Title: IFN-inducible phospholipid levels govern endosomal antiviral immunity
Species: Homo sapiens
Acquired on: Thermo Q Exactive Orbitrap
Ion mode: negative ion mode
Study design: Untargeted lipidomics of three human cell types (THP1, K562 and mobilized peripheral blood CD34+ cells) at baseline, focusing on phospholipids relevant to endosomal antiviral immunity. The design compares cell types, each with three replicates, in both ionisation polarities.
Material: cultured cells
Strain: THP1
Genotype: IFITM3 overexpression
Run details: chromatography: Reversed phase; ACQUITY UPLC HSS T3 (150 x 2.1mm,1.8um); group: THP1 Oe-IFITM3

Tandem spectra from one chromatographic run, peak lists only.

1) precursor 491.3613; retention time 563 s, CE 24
89.0239 | 18
139.8368 | 15
140.9890 | 16
281.2500 | 100
341.3025 | 18
399.6957 | 20

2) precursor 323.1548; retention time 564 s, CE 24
127.9735 | 26
138.9887 | 32
163.9138 | 30
191.0560 | 50
255.2334 | 75
256.2350 | 36
323.1571 | 100

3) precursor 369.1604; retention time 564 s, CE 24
52.9111 | 51
61.9868 | 100
115.9980 | 52
236.9270 | 54
311.1675 | 71

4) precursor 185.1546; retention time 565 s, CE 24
53.0533 | 8
59.0124 | 17
61.9868 | 11
83.0234 | 12
115.9194 | 24
141.0919 | 12
183.1013 | 12
185.1546 | 100

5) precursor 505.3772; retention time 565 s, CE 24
59.0125 | 100
72.9131 | 7
74.9753 | 6
92.0747 | 12
95.9137 | 7
146.9656 | 7
166.0359 | 8
204.9264 | 7
291.2743 | 8

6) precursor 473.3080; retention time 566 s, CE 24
61.9870 | 38
92.0747 | 13
102.9117 | 11
175.1531 | 12
192.0224 | 11
211.2214 | 12
247.9108 | 12
265.0471 | 11
341.0746 | 29
473.3080 | 100

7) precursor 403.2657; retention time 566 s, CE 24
61.9869 | 21
217.7533 | 32
266.1093 | 26
269.0356 | 31
366.3457 | 28
403.2659 | 100

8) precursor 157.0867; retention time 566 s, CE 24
57.9743 | 4
59.0124 | 7
98.9380 | 5
100.9325 | 29
113.0960 | 4
113.9251 | 18
115.9197 | 100
116.9274 | 4
157.0866 | 14

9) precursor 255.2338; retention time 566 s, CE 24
253.2174 | 1
255.2334 | 100

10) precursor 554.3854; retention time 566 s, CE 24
61.9869 | 25
83.9896 | 13
108.9199 | 17
122.9963 | 14
419.3607 | 17
494.3630 | 100
498.2525 | 18

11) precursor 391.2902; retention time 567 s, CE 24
59.0125 | 100

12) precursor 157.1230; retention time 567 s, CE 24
57.9744 | 5
59.0124 | 6
98.9379 | 6
100.9325 | 26
113.0960 | 5
113.9253 | 25
115.9197 | 100
157.1227 | 48
